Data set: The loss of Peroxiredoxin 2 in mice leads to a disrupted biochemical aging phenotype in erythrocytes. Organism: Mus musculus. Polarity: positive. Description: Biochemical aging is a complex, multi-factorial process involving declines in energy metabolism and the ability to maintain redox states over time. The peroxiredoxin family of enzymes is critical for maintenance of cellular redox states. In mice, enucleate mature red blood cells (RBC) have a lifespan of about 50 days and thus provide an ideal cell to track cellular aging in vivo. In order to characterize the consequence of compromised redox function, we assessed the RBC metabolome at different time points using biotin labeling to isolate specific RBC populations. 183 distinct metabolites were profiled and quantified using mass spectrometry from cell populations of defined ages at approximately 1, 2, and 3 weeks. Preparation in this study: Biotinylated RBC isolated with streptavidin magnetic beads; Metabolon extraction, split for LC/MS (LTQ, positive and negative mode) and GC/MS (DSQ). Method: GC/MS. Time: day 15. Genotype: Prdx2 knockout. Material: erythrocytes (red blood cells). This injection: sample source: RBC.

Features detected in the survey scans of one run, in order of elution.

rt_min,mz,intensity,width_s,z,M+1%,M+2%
14.49,204.4,8.3e4,3,-,-,-
14.50,55.1,9.0e4,9,-,-,-
14.50,57.1,5.9e4,2,-,-,-
14.50,280.3,1.5e5,2,-,-,-
14.51,131.1,7.1e4,3,-,-,-
14.51,96.7,6.7e4,3,-,-,-
14.51,219.1,6.4e4,2,-,-,-
14.52,77.0,6.7e4,4,-,-,-
14.52,132.3,6.7e4,2,-,-,-
14.52,95.1,9.3e4,3,-,-,-
14.52,145.6,7.5e4,3,-,-,-
14.52,203.6,5.9e4,1,-,-,-
14.53,430.2,1.0e5,2,-,-,-
14.53,103.0,6.7e4,2,-,-,-
14.53,146.6,2.5e5,2,-,-,-
14.53,116.8,9.5e4,2,-,-,-
14.53,162.9,7.0e4,1,-,-,-
14.53,195.0,6.1e4,1,-,-,-
14.54,205.3,1.2e5,11,-,-,-
14.54,80.4,6.8e4,2,-,-,-
14.54,149.0,9.1e4,4,-,-,-
14.54,299.1,7.1e4,4,-,-,-
14.54,356.3,8.5e4,2,-,-,-
14.55,401.1,6.1e4,1,-,-,-
14.55,328.1,6.7e4,4,-,-,-
14.56,179.1,8.3e4,3,-,-,-
14.56,343.1,1.0e5,2,-,-,-
14.57,190.8,1.7e5,1,-,-,-
14.57,93.0,8.8e4,2,-,-,-
14.57,131.2,6.1e4,3,-,-,-
14.57,95.5,8.9e4,4,-,-,-
14.57,414.9,6.4e4,2,-,-,-
14.57,266.2,6.4e4,3,-,-,-
14.57,253.2,5.9e4,4,-,-,-
14.58,313.3,6.1e4,2,-,-,-
14.58,130.8,7.6e4,1,-,-,-
14.59,222.4,6.2e4,2,-,-,-
14.59,210.1,7.0e4,5,-,-,-
14.60,220.6,6.9e4,1,-,-,-
14.60,415.1,7.7e4,2,-,-,-
14.60,295.2,5.9e4,2,-,-,-
14.61,77.0,8.0e4,4,-,-,-
14.61,71.6,8.0e4,2,-,-,-
14.62,430.2,1.0e5,3,-,-,-
14.62,134.4,6.4e4,1,-,-,-
14.63,190.2,6.7e4,3,-,-,-
14.64,401.0,6.1e4,2,-,-,-
14.64,299.2,7.8e4,3,-,-,-
14.65,177.1,1.6e5,2,-,-,-
14.65,204.4,1.1e5,2,-,-,-
14.65,132.3,8.8e4,3,-,-,-
14.65,103.0,7.0e4,2,-,-,-
14.65,134.3,1.3e5,2,-,-,-
14.65,190.2,8.8e4,1,-,-,-
14.65,143.0,7.7e4,1,-,-,-
14.65,104.2,7.5e4,2,-,-,-
14.65,203.4,5.9e4,1,-,-,-
14.66,284.2,8.2e4,2,-,-,-
14.66,312.9,7.7e4,2,-,-,-
14.66,339.7,7.4e4,1,-,-,-
14.66,104.9,7.2e4,2,-,-,-
14.66,225.2,6.0e4,1,-,-,-
14.66,343.1,1.5e5,1,-,-,-
14.66,324.2,6.0e4,2,-,-,-
14.66,298.8,5.9e4,4,-,-,-
14.68,203.0,7.0e4,1,-,-,-
14.69,210.3,7.8e4,1,-,-,-
14.69,339.1,6.0e4,2,-,-,-
14.69,431.3,6.1e4,3,-,-,-
14.70,145.7,9.8e4,1,-,-,-
14.70,464.0,2.5e5,2,-,-,-
14.71,343.4,2.6e5,2,-,-,-
14.71,356.2,1.3e5,2,-,-,-
14.71,463.3,8.3e4,3,-,-,-
14.71,448.5,7.3e4,2,-,-,-
14.71,300.0,7.3e4,4,-,-,-
14.71,462.4,7.0e4,2,-,-,-
14.71,321.3,6.1e4,2,-,-,-
14.71,86.1,2.5e5,2,-,-,-
14.71,371.5,2.4e5,1,-,-,-
14.71,372.4,2.0e5,2,-,-,-
14.71,344.4,1.5e5,2,-,-,-
14.71,62.1,9.2e4,2,-,-,-
14.71,451.1,8.8e4,1,-,-,-
14.71,461.4,8.8e4,2,-,-,-
14.71,289.5,8.0e4,2,-,-,-
14.71,222.8,7.9e4,2,-,-,-
14.71,315.6,7.3e4,1,-,-,-
14.71,278.4,6.2e4,3,-,-,-
14.71,299.2,2.0e5,2,-,-,-
14.71,343.0,2.0e5,2,-,-,-
14.71,289.3,9.1e4,2,-,-,-
14.71,264.2,7.9e4,2,-,-,-
14.71,376.1,6.7e4,2,1,36,-
14.72,314.3,2.6e5,1,-,-,-
14.72,300.3,2.5e5,2,-,-,-
14.72,232.3,2.5e5,2,-,-,-
14.72,351.4,2.4e5,2,-,-,-
14.72,141.0,2.3e5,2,-,-,-
14.72,297.3,2.0e5,1,-,-,-
